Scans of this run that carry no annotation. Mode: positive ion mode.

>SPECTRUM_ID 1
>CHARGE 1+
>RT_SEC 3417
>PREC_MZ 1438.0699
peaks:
577.671 Th / 700
578.654 Th / 999
579.647 Th / 497
718.662 Th / 424
719.669 Th / 623
720.673 Th / 323

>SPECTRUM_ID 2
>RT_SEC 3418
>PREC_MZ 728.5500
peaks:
95.085 Th / 33
184.072 Th / 110
293.301 Th / 62
294.309 Th / 36
337.273 Th / 618
338.276 Th / 999
339.279 Th / 631
340.290 Th / 57
341.296 Th / 46
390.275 Th / 83
391.279 Th / 183
392.282 Th / 103
645.971 Th / 35
701.970 Th / 34

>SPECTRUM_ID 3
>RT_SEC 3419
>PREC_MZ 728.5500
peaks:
337.323 Th / 162
338.354 Th / 259
339.327 Th / 111
388.426 Th / 44
389.345 Th / 61
390.359 Th / 706
391.372 Th / 999
392.329 Th / 485
709.714 Th / 230
710.673 Th / 326

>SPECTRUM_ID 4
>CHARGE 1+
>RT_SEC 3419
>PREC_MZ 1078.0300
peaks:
264.291 Th / 94
449.937 Th / 60
499.395 Th / 51
562.768 Th / 66
574.737 Th / 811
575.609 Th / 63
576.745 Th / 186
592.697 Th / 999
612.755 Th / 43
736.827 Th / 39
754.828 Th / 109
916.811 Th / 426
1020.077 Th / 40
1060.114 Th / 175

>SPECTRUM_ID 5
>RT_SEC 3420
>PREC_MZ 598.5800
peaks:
107.140 Th / 63
203.163 Th / 57
204.226 Th / 77
217.009 Th / 60
221.857 Th / 64
264.266 Th / 213
265.254 Th / 80
268.266 Th / 65
282.276 Th / 180
300.288 Th / 255
318.301 Th / 205
466.138 Th / 78
580.565 Th / 999
590.185 Th / 67

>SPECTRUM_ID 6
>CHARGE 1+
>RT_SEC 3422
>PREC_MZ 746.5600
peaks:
184.099 Th / 166
603.718 Th / 86
604.744 Th / 141
605.660 Th / 999
606.271 Th / 55
703.620 Th / 48

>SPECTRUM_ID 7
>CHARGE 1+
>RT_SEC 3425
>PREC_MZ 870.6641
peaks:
184.228 Th / 68
685.636 Th / 440
809.303 Th / 35
810.755 Th / 59
811.751 Th / 48
812.724 Th / 999
813.612 Th / 43
852.899 Th / 154

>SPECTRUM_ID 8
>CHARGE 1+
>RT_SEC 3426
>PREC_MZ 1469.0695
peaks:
390.281 Th / 156
577.624 Th / 39
578.680 Th / 57
585.623 Th / 46
603.612 Th / 999
628.633 Th / 38
719.673 Th / 51
726.629 Th / 422
744.596 Th / 691
750.733 Th / 38
751.662 Th / 77
752.751 Th / 64
769.651 Th / 37
992.828 Th / 119

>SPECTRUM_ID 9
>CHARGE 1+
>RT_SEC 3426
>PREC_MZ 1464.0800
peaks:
577.601 Th / 557
578.608 Th / 710
579.576 Th / 365
603.655 Th / 801
604.609 Th / 999
605.623 Th / 589
718.605 Th / 307
719.619 Th / 504
720.632 Th / 241
744.583 Th / 443
745.646 Th / 695
746.626 Th / 393

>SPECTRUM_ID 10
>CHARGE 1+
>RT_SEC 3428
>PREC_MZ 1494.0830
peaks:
361.342 Th / 87
390.294 Th / 301
603.624 Th / 999
609.651 Th / 51
627.652 Th / 299
726.657 Th / 132
734.710 Th / 83
744.600 Th / 631
749.748 Th / 52
750.678 Th / 896
760.683 Th / 154
768.751 Th / 271
992.991 Th / 148
1017.037 Th / 57

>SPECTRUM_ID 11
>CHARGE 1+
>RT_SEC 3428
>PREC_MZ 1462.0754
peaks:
250.721 Th / 74
265.252 Th / 119
319.704 Th / 65
320.901 Th / 72
375.133 Th / 68
420.923 Th / 67
577.517 Th / 862
603.537 Th / 999
918.608 Th / 70
999.764 Th / 76
1033.936 Th / 71
1233.145 Th / 59
1257.701 Th / 102
1268.721 Th / 90

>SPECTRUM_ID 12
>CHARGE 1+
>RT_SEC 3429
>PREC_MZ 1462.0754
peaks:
577.609 Th / 654
603.620 Th / 999
718.654 Th / 361
744.633 Th / 682

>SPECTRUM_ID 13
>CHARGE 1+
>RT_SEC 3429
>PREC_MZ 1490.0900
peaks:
603.639 Th / 768
604.637 Th / 999
605.602 Th / 493
606.246 Th / 31
744.641 Th / 466
745.639 Th / 762
746.646 Th / 392

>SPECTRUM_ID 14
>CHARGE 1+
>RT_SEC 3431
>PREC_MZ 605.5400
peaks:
135.093 Th / 84
149.101 Th / 80
247.259 Th / 217
248.274 Th / 190
265.276 Th / 999
266.287 Th / 901
267.254 Th / 195
321.325 Th / 268
322.324 Th / 316
323.309 Th / 83
530.615 Th / 270
531.643 Th / 133
548.756 Th / 68
549.527 Th / 68

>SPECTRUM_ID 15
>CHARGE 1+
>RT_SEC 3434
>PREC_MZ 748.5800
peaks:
184.120 Th / 999
604.730 Th / 37
605.700 Th / 189
606.696 Th / 155
607.683 Th / 443
705.623 Th / 173

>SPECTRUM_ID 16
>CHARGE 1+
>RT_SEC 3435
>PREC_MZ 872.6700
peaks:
246.158 Th / 87
590.315 Th / 58
627.632 Th / 138
631.644 Th / 96
687.774 Th / 815
705.786 Th / 52
774.678 Th / 86
786.734 Th / 96
787.708 Th / 999
812.792 Th / 129
813.724 Th / 162
814.843 Th / 460
854.768 Th / 359
855.792 Th / 105

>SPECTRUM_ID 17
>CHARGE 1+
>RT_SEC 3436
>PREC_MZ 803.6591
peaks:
184.035 Th / 999
604.628 Th / 34
662.766 Th / 40
744.961 Th / 57
745.669 Th / 312
785.737 Th / 107

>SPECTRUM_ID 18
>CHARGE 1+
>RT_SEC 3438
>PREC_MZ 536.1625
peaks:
149.044 Th / 502
167.055 Th / 188
221.084 Th / 104
223.063 Th / 97
225.042 Th / 41
239.094 Th / 68
281.050 Th / 548
299.061 Th / 999
341.017 Th / 68
344.976 Th / 245
359.028 Th / 157
415.035 Th / 370
479.270 Th / 45

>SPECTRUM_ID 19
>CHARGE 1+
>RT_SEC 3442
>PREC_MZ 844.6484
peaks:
657.750 Th / 92
658.787 Th / 162
659.805 Th / 999
660.801 Th / 33
786.735 Th / 546
826.736 Th / 129
827.804 Th / 31

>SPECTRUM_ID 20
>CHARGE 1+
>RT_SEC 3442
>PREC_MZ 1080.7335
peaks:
576.670 Th / 365
594.690 Th / 64
738.842 Th / 56
756.749 Th / 37
900.863 Th / 128
918.649 Th / 115
1062.926 Th / 999

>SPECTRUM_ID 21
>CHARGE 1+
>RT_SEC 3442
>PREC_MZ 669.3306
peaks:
277.293 Th / 120
295.294 Th / 999
295.919 Th / 45
340.011 Th / 302
650.815 Th / 75
652.249 Th / 939

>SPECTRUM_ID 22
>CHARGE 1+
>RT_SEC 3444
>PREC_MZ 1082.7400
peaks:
498.439 Th / 61
576.710 Th / 95
577.662 Th / 179
578.668 Th / 200
740.747 Th / 31
758.730 Th / 32
902.797 Th / 81
919.463 Th / 35
920.765 Th / 99
1064.855 Th / 999

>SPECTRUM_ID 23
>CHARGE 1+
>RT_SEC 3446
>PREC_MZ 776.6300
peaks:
184.086 Th / 999
185.040 Th / 208
186.047 Th / 42
390.347 Th / 79
635.609 Th / 41
652.685 Th / 115
758.735 Th / 149

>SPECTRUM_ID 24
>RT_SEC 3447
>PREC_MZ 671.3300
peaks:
277.338 Th / 46
295.289 Th / 517
296.279 Th / 262
297.288 Th / 233
340.060 Th / 93
341.072 Th / 51
341.999 Th / 164
653.204 Th / 253
654.331 Th / 999
655.026 Th / 71

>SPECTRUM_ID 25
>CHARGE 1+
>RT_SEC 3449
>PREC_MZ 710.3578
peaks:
106.907 Th / 32
164.009 Th / 52
184.072 Th / 68
264.268 Th / 368
266.283 Th / 999
267.287 Th / 763
268.290 Th / 59
282.278 Th / 40
290.284 Th / 37
291.286 Th / 33
292.299 Th / 308
293.302 Th / 328
603.541 Th / 30
667.463 Th / 41

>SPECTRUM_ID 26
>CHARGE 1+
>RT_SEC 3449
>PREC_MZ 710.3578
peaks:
264.334 Th / 464
266.327 Th / 999
267.283 Th / 802
290.188 Th / 154
292.346 Th / 356
294.304 Th / 113
386.315 Th / 110
530.604 Th / 736
548.680 Th / 283
653.714 Th / 149
667.628 Th / 925
691.738 Th / 145
692.767 Th / 495
693.656 Th / 192

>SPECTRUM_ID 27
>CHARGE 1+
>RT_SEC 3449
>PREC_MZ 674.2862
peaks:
95.085 Th / 33
97.101 Th / 39
121.101 Th / 33
135.116 Th / 31
219.210 Th / 41
264.268 Th / 95
266.283 Th / 56
292.299 Th / 62
311.257 Th / 999
364.259 Th / 151
674.287 Th / 433

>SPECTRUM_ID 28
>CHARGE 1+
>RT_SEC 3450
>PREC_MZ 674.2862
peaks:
311.275 Th / 222
362.281 Th / 44
364.311 Th / 999
365.246 Th / 37
390.301 Th / 30
655.663 Th / 76
656.696 Th / 419
657.573 Th / 57

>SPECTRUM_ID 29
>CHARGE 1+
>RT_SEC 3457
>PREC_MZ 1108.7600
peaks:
367.021 Th / 273
458.358 Th / 214
498.371 Th / 600
655.474 Th / 253
693.714 Th / 199
706.727 Th / 213
741.642 Th / 208
786.202 Th / 275
790.931 Th / 208
826.561 Th / 282
880.906 Th / 292
1063.843 Th / 239
1073.034 Th / 301
1091.074 Th / 999

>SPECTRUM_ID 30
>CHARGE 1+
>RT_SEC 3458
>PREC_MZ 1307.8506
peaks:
599.646 Th / 91
617.644 Th / 69
619.029 Th / 85
705.511 Th / 107
786.720 Th / 92
808.710 Th / 65
933.937 Th / 78
1014.915 Th / 289
1015.989 Th / 605
1017.100 Th / 999
1067.629 Th / 62
1104.989 Th / 101
1105.955 Th / 146
1290.134 Th / 304

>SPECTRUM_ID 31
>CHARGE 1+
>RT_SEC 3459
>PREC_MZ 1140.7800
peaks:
400.316 Th / 199
538.454 Th / 999
587.748 Th / 149
652.739 Th / 306
653.818 Th / 227
654.716 Th / 456
658.420 Th / 146
816.915 Th / 214
834.654 Th / 284
978.923 Th / 157
1046.857 Th / 235
1047.774 Th / 189
1122.976 Th / 680
1124.085 Th / 401

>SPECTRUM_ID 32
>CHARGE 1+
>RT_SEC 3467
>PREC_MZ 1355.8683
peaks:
652.267 Th / 110
666.676 Th / 999
787.900 Th / 147
982.847 Th / 120
989.948 Th / 114
990.921 Th / 371
1065.019 Th / 320
1094.910 Th / 129
1152.027 Th / 229
1152.935 Th / 282
1153.695 Th / 165
1269.118 Th / 131
1278.466 Th / 113
1338.371 Th / 165

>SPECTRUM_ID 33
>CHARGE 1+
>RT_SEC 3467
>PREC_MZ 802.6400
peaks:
184.044 Th / 999
185.025 Th / 221
186.080 Th / 74
603.624 Th / 136
605.780 Th / 40
617.660 Th / 226
661.699 Th / 77
743.788 Th / 82
744.655 Th / 702
784.844 Th / 197

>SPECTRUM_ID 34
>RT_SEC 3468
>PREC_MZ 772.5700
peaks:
184.030 Th / 999
185.008 Th / 181
186.026 Th / 46
629.649 Th / 71
630.689 Th / 172
631.657 Th / 889
729.668 Th / 91
754.785 Th / 34

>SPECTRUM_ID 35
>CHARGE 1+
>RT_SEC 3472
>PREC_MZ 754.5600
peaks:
363.335 Th / 190
364.335 Th / 313
365.338 Th / 200
390.351 Th / 686
391.324 Th / 999
392.289 Th / 554
392.919 Th / 33
613.704 Th / 36
695.625 Th / 36
735.707 Th / 63
736.684 Th / 370

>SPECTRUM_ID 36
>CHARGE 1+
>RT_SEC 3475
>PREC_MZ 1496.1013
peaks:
363.363 Th / 109
390.292 Th / 210
603.632 Th / 999
611.711 Th / 71
629.666 Th / 299
720.707 Th / 70
721.741 Th / 105
726.732 Th / 96
744.634 Th / 593
747.833 Th / 54
748.807 Th / 64
752.618 Th / 846
770.696 Th / 197
992.962 Th / 243

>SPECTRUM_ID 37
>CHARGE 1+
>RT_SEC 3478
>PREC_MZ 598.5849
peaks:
296.358 Th / 117
356.163 Th / 111
395.334 Th / 92
482.731 Th / 98
511.676 Th / 117
514.957 Th / 119
538.484 Th / 113
540.665 Th / 572
541.626 Th / 106
542.488 Th / 245
563.623 Th / 288
579.892 Th / 125
580.622 Th / 999
581.570 Th / 755

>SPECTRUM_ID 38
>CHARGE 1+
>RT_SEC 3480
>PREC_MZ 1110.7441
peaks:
254.199 Th / 189
498.476 Th / 999
499.296 Th / 268
510.501 Th / 204
523.385 Th / 319
624.692 Th / 247
810.875 Th / 207
926.125 Th / 161
948.803 Th / 477
1036.056 Th / 227
1051.057 Th / 244
1067.256 Th / 260
1077.051 Th / 247
1093.409 Th / 574

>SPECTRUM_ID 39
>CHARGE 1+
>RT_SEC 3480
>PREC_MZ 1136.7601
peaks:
421.311 Th / 132
507.311 Th / 145
596.804 Th / 190
632.797 Th / 295
650.708 Th / 999
758.869 Th / 215
794.815 Th / 187
812.740 Th / 217
927.008 Th / 176
974.972 Th / 662
1006.767 Th / 135
1079.148 Th / 133
1118.908 Th / 640
1119.984 Th / 190

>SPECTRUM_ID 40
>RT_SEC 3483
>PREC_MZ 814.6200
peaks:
184.020 Th / 999
185.009 Th / 234
186.004 Th / 87
629.629 Th / 128

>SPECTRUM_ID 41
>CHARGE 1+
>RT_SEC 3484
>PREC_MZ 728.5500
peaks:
363.341 Th / 178
364.299 Th / 999
365.270 Th / 824
366.249 Th / 261
390.351 Th / 36
587.704 Th / 109
709.650 Th / 358
710.635 Th / 245

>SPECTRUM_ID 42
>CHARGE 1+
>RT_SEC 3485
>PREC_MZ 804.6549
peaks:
184.086 Th / 207
606.681 Th / 139
619.760 Th / 93
620.664 Th / 740
663.848 Th / 117
664.697 Th / 999
665.540 Th / 58
682.661 Th / 70
746.023 Th / 62
746.797 Th / 164
747.562 Th / 113
762.598 Th / 141
763.730 Th / 65
787.798 Th / 340

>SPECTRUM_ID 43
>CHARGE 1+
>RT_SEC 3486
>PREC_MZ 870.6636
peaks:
95.085 Th / 46
117.014 Th / 46
150.891 Th / 41
175.169 Th / 46
184.073 Th / 718
239.741 Th / 40
239.944 Th / 41
307.262 Th / 696
309.278 Th / 999
453.537 Th / 50
466.801 Th / 47
629.516 Th / 59
688.410 Th / 44
726.161 Th / 47

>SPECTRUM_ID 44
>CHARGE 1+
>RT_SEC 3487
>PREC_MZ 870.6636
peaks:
184.095 Th / 53
307.244 Th / 733
308.139 Th / 54
309.234 Th / 863
310.170 Th / 69
464.437 Th / 82
676.664 Th / 196
684.714 Th / 157
685.746 Th / 999
686.806 Th / 62
810.830 Th / 174
811.763 Th / 168
812.721 Th / 759
852.760 Th / 281

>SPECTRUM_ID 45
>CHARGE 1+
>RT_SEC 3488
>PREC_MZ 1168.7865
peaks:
282.333 Th / 83
510.770 Th / 59
539.474 Th / 72
664.651 Th / 106
681.747 Th / 71
682.788 Th / 856
826.807 Th / 87
844.105 Th / 170
844.892 Th / 355
846.049 Th / 59
988.917 Th / 69
1006.930 Th / 999
1125.611 Th / 65
1150.980 Th / 510

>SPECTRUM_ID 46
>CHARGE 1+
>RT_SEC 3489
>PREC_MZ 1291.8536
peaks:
315.390 Th / 192
602.741 Th / 161
610.287 Th / 134
637.537 Th / 108
658.787 Th / 163
676.605 Th / 379
712.004 Th / 159
757.488 Th / 189
769.729 Th / 176
999.200 Th / 598
999.962 Th / 999
1001.074 Th / 995
1130.192 Th / 160
1274.258 Th / 390

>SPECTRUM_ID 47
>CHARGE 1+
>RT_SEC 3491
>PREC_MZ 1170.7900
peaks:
567.325 Th / 130
645.694 Th / 145
664.762 Th / 154
682.896 Th / 256
684.721 Th / 490
707.619 Th / 117
810.829 Th / 227
827.925 Th / 110
846.505 Th / 158
1007.919 Th / 124
1008.967 Th / 618
1009.925 Th / 205
1095.044 Th / 167
1152.991 Th / 999

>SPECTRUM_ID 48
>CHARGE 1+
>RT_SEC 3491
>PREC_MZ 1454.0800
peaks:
363.425 Th / 132
364.318 Th / 534
365.368 Th / 223
366.365 Th / 49
585.691 Th / 45
586.665 Th / 129
587.822 Th / 75
709.792 Th / 81
726.575 Th / 578
727.661 Th / 999
728.656 Th / 486
948.954 Th / 64
949.961 Th / 330
950.980 Th / 195

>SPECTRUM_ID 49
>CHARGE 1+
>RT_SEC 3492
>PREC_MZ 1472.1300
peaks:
364.375 Th / 188
603.626 Th / 564
604.694 Th / 999
605.644 Th / 400
629.644 Th / 846
702.676 Th / 136
726.660 Th / 195
727.694 Th / 431
728.736 Th / 234
744.680 Th / 414
745.749 Th / 565
746.647 Th / 398
770.665 Th / 439
969.073 Th / 111

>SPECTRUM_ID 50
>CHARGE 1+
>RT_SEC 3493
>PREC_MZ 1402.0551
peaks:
313.304 Th / 39
363.297 Th / 104
364.272 Th / 270
535.618 Th / 63
585.735 Th / 82
675.762 Th / 34
676.628 Th / 379
708.636 Th / 44
725.657 Th / 40
726.657 Th / 999
898.979 Th / 149
949.031 Th / 184

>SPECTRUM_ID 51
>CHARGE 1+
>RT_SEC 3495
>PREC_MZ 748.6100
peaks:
184.046 Th / 846
185.025 Th / 223
186.043 Th / 58
386.285 Th / 60
483.366 Th / 47
607.594 Th / 147
625.625 Th / 54
705.572 Th / 999

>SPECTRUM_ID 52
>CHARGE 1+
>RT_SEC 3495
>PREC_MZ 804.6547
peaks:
184.073 Th / 999
185.077 Th / 118
186.077 Th / 119
777.162 Th / 33

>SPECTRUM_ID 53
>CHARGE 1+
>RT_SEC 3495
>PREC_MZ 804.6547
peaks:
184.048 Th / 233
186.132 Th / 61
442.353 Th / 39
605.680 Th / 236
619.716 Th / 999
663.738 Th / 770
744.655 Th / 46
745.704 Th / 192
746.713 Th / 208
760.735 Th / 47
761.672 Th / 58
768.715 Th / 42
786.777 Th / 223
787.957 Th / 57

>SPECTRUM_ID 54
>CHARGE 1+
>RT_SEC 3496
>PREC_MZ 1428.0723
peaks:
339.304 Th / 40
363.334 Th / 104
364.339 Th / 362
390.335 Th / 110
561.687 Th / 89
585.722 Th / 123
702.645 Th / 658
708.730 Th / 55
726.627 Th / 999
752.664 Th / 36
924.914 Th / 193
948.921 Th / 142
974.978 Th / 79

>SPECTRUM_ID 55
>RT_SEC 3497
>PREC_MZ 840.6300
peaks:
184.041 Th / 999
185.033 Th / 260
186.062 Th / 72
655.681 Th / 286

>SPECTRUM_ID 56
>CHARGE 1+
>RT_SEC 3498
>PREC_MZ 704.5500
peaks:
95.085 Th / 64
184.073 Th / 210
266.283 Th / 58
267.287 Th / 74
313.273 Th / 315
314.276 Th / 420
315.279 Th / 245
339.288 Th / 611
340.292 Th / 999
341.294 Th / 669
364.260 Th / 95
365.263 Th / 142
366.266 Th / 87
391.277 Th / 48

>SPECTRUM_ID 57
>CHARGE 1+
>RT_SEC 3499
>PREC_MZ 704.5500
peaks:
313.307 Th / 66
314.310 Th / 71
315.314 Th / 38
339.330 Th / 163
340.361 Th / 255
341.331 Th / 158
364.326 Th / 727
365.307 Th / 999
366.294 Th / 474
390.334 Th / 271
391.325 Th / 397
392.334 Th / 272
685.716 Th / 164
686.672 Th / 431

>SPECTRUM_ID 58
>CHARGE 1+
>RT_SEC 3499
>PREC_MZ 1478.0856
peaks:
363.337 Th / 128
364.340 Th / 186
390.319 Th / 233
486.375 Th / 57
585.705 Th / 73
611.634 Th / 133
726.653 Th / 617
734.713 Th / 40
746.690 Th / 30
752.673 Th / 999
753.284 Th / 41
974.871 Th / 414

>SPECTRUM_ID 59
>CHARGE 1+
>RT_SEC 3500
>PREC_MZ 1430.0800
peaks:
364.314 Th / 635
365.293 Th / 272
390.405 Th / 169
562.667 Th / 163
702.652 Th / 352
703.621 Th / 610
704.685 Th / 288
726.713 Th / 648
727.677 Th / 999
728.702 Th / 622
925.944 Th / 244
927.037 Th / 143
950.103 Th / 141
951.016 Th / 138

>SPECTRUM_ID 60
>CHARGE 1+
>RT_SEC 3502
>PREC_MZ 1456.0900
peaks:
364.342 Th / 235
365.340 Th / 115
390.315 Th / 456
391.385 Th / 276
612.780 Th / 121
702.693 Th / 273
703.692 Th / 317
704.749 Th / 234
752.683 Th / 684
753.718 Th / 999
754.674 Th / 675
952.074 Th / 101
976.088 Th / 121
977.031 Th / 174

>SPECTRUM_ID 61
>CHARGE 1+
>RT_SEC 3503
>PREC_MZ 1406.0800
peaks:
339.375 Th / 128
340.308 Th / 100
364.282 Th / 346
365.300 Th / 223
561.576 Th / 114
562.631 Th / 164
563.590 Th / 68
685.772 Th / 57
702.705 Th / 638
703.684 Th / 999
704.683 Th / 572
924.942 Th / 71
925.946 Th / 167
926.961 Th / 199

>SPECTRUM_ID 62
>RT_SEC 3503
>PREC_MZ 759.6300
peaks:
184.048 Th / 999
617.695 Th / 35
618.635 Th / 327
741.710 Th / 166

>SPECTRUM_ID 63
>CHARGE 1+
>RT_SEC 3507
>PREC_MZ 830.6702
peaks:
184.027 Th / 260
185.221 Th / 33
468.482 Th / 88
541.627 Th / 32
643.704 Th / 34
645.673 Th / 999
689.692 Th / 690
690.367 Th / 38
770.755 Th / 42
771.779 Th / 58
772.726 Th / 112
812.840 Th / 277

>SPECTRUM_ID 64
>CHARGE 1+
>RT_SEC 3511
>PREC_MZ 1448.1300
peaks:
339.404 Th / 122
364.140 Th / 70
603.698 Th / 638
604.709 Th / 999
605.747 Th / 717
702.678 Th / 244
703.794 Th / 461
704.739 Th / 131
744.127 Th / 109
744.769 Th / 469
745.744 Th / 752
746.732 Th / 974
968.086 Th / 231
968.976 Th / 202

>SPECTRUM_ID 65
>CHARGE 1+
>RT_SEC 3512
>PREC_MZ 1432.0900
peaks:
339.387 Th / 182
340.312 Th / 135
364.356 Th / 196
390.297 Th / 427
391.338 Th / 306
562.745 Th / 127
702.698 Th / 314
703.674 Th / 537
704.623 Th / 306
728.646 Th / 701
729.694 Th / 999
730.680 Th / 512
951.972 Th / 377
952.906 Th / 317

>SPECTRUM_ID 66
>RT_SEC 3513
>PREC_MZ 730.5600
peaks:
184.073 Th / 149
293.302 Th / 36
339.289 Th / 657
340.292 Th / 999
341.295 Th / 554
390.276 Th / 102
391.279 Th / 168
392.282 Th / 99

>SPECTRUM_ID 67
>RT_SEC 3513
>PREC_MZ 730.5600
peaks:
339.316 Th / 172
340.319 Th / 225
341.315 Th / 81
390.322 Th / 784
391.317 Th / 999
392.301 Th / 347
711.643 Th / 288
712.650 Th / 197

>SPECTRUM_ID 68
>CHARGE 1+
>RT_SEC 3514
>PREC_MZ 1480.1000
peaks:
339.232 Th / 78
363.319 Th / 100
390.297 Th / 579
587.663 Th / 95
611.645 Th / 97
720.698 Th / 55
727.766 Th / 51
728.668 Th / 678
734.612 Th / 69
751.979 Th / 96
752.657 Th / 999
778.661 Th / 162
976.893 Th / 210
1001.002 Th / 184

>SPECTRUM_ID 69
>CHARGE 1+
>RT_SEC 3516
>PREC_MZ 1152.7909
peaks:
524.365 Th / 86
548.566 Th / 122
594.599 Th / 113
642.609 Th / 219
646.804 Th / 102
648.807 Th / 335
666.805 Th / 999
828.869 Th / 248
920.810 Th / 132
973.073 Th / 96
990.999 Th / 401
1117.449 Th / 133
1135.175 Th / 84
1136.250 Th / 163

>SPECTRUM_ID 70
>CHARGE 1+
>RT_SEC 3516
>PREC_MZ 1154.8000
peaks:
434.323 Th / 229
499.436 Th / 316
500.603 Th / 190
539.955 Th / 181
650.049 Th / 287
666.612 Th / 215
668.031 Th / 544
668.846 Th / 945
711.405 Th / 255
750.820 Th / 211
829.055 Th / 279
829.847 Th / 398
992.971 Th / 670
1137.093 Th / 999

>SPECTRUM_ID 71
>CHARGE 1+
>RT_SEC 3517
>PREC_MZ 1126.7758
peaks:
421.490 Th / 136
485.414 Th / 139
498.485 Th / 894
622.889 Th / 175
640.784 Th / 999
683.061 Th / 129
802.807 Th / 305
870.023 Th / 143
880.892 Th / 198
1015.236 Th / 119
1073.035 Th / 126
1082.297 Th / 138
1109.023 Th / 341
1110.008 Th / 108

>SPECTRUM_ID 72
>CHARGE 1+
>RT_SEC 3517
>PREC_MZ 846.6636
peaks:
184.028 Th / 43
562.445 Th / 30
564.421 Th / 31
659.801 Th / 152
660.826 Th / 169
661.725 Th / 999
663.630 Th / 53
705.737 Th / 50
761.611 Th / 51
786.612 Th / 66
787.622 Th / 49
788.817 Th / 395
828.777 Th / 89

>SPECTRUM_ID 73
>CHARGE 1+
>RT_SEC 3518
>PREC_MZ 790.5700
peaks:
184.017 Th / 999
185.003 Th / 204
185.971 Th / 49
605.637 Th / 160

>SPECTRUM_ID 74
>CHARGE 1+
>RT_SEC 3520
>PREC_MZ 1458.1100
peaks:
339.403 Th / 152
390.333 Th / 500
391.355 Th / 280
392.347 Th / 83
587.689 Th / 50
588.682 Th / 162
589.764 Th / 69
711.753 Th / 37
728.721 Th / 634
729.713 Th / 999
730.685 Th / 599
976.990 Th / 76
977.965 Th / 163
979.004 Th / 307

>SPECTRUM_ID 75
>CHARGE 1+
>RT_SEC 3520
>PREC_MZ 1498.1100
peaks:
390.291 Th / 99
587.696 Th / 43
629.619 Th / 999
655.638 Th / 174
728.622 Th / 256
769.958 Th / 80
770.662 Th / 622
796.681 Th / 121
1018.941 Th / 142

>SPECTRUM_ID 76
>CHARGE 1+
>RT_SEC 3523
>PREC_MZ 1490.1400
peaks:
390.468 Th / 87
619.686 Th / 129
621.690 Th / 90
631.623 Th / 59
719.274 Th / 120
720.713 Th / 69
728.921 Th / 104
750.700 Th / 118
762.787 Th / 947
770.969 Th / 110
771.813 Th / 77
788.790 Th / 999
1010.975 Th / 125
1260.735 Th / 58

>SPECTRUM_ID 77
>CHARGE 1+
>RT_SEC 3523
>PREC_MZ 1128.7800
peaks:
408.268 Th / 582
498.410 Th / 790
640.850 Th / 415
642.874 Th / 626
770.583 Th / 567
803.771 Th / 885
804.820 Th / 999
967.002 Th / 748
990.124 Th / 998
1039.204 Th / 825
1070.148 Th / 637
1081.102 Th / 459
1083.031 Th / 628
1085.896 Th / 446

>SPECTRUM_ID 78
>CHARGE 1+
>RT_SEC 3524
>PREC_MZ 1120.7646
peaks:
495.469 Th / 257
561.789 Th / 292
614.775 Th / 471
615.975 Th / 236
616.995 Th / 452
634.984 Th / 495
763.887 Th / 359
782.808 Th / 325
876.475 Th / 370
905.173 Th / 248
958.267 Th / 716
964.524 Th / 272
1089.151 Th / 236
1103.181 Th / 999

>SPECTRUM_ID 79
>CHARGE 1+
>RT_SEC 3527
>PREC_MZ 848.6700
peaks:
112.064 Th / 44
146.981 Th / 111
184.073 Th / 999
185.076 Th / 133
246.090 Th / 79
299.242 Th / 47
363.291 Th / 50
377.296 Th / 47
609.321 Th / 49
723.278 Th / 51
748.080 Th / 39

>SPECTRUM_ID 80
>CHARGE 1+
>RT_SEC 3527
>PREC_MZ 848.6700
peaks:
184.005 Th / 217
564.390 Th / 63
661.798 Th / 184
663.737 Th / 213
665.754 Th / 225
666.645 Th / 64
707.890 Th / 79
763.867 Th / 96
788.611 Th / 503
789.677 Th / 999
790.817 Th / 586
812.854 Th / 80
830.901 Th / 292
831.889 Th / 118

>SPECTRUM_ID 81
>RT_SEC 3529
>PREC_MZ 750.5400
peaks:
95.085 Th / 50
109.101 Th / 38
120.966 Th / 298
121.101 Th / 42
145.998 Th / 84
164.008 Th / 731
184.073 Th / 46
305.283 Th / 108
412.258 Th / 58
441.237 Th / 182
587.538 Th / 285
609.520 Th / 274
707.497 Th / 999
750.539 Th / 275

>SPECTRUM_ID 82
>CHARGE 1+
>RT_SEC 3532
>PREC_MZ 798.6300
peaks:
184.082 Th / 337
655.741 Th / 82
656.816 Th / 138
657.705 Th / 999
658.372 Th / 46

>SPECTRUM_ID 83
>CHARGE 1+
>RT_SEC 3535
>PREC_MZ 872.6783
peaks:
184.044 Th / 130
564.455 Th / 32
685.779 Th / 31
687.038 Th / 101
687.754 Th / 999
689.323 Th / 64
812.748 Th / 182
813.718 Th / 133
814.842 Th / 550
854.861 Th / 204
855.831 Th / 43

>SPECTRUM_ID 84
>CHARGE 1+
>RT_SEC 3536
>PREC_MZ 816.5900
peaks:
184.075 Th / 579
185.052 Th / 132
186.037 Th / 58
631.682 Th / 999

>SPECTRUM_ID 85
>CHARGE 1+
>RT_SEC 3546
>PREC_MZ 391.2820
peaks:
292.299 Th / 658
293.302 Th / 871
391.279 Th / 999

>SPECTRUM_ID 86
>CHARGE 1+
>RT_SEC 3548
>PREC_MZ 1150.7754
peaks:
264.293 Th / 379
538.309 Th / 177
616.766 Th / 470
646.823 Th / 340
664.917 Th / 817
862.977 Th / 140
938.019 Th / 151
989.042 Th / 330
1038.784 Th / 219
1092.904 Th / 236
1132.873 Th / 999

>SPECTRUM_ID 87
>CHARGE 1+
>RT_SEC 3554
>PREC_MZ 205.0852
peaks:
83.115 Th / 46
104.139 Th / 399
136.942 Th / 57
145.173 Th / 370
147.139 Th / 52
148.195 Th / 55
149.097 Th / 999
163.104 Th / 423
164.015 Th / 454
165.217 Th / 59
169.195 Th / 67
187.219 Th / 532
188.194 Th / 259

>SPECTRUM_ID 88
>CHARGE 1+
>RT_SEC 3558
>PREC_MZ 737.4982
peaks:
116.107 Th / 30
123.116 Th / 43
184.073 Th / 127
185.076 Th / 39
186.078 Th / 30
292.299 Th / 999
293.302 Th / 350
368.351 Th / 176

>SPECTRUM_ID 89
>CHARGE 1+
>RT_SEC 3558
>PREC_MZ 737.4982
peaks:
184.098 Th / 115
185.015 Th / 34
292.307 Th / 999
293.359 Th / 275
294.360 Th / 38
368.385 Th / 392
446.158 Th / 33
582.747 Th / 36
583.686 Th / 30
702.658 Th / 94
718.917 Th / 53
719.791 Th / 79
720.764 Th / 38

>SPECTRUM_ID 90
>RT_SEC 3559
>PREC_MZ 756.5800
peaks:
365.366 Th / 188
366.373 Th / 273
367.386 Th / 184
390.393 Th / 651
391.344 Th / 999
392.315 Th / 558
615.754 Th / 32
737.738 Th / 46
738.722 Th / 338

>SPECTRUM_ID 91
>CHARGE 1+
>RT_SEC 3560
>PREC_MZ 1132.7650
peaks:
252.268 Th / 231
264.268 Th / 999
282.278 Th / 127
616.601 Th / 79
628.600 Th / 251
630.615 Th / 123
646.611 Th / 87

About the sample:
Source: Homo sapiens
MS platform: LTQ Orbitrap Velos
Study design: Primary human airway epithelial cells were infected with icMERS-CoV or mock-infected and collected over a time course (0 to 48 h) for lipidomics. The design allows comparison of infected versus mock cells at matched time points.
Preparation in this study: MPLEx chloroform/methanol extraction; lipid (organic) phase analysed by LC-MS/MS on LTQ Orbitrap Velos, positive mode, HSS T3 column.
Run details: extract: MPLEx chloroform/methanol, organic phase; method: lipidomics, positive mode, LTQ Orbitrap Velos, HSS T3 column; time: 48 h; material: primary human airway epithelial cells; treatment: mock infection
Study: Primary human airway epithelial cells lipidome response to an icMERS coronavirus
Repository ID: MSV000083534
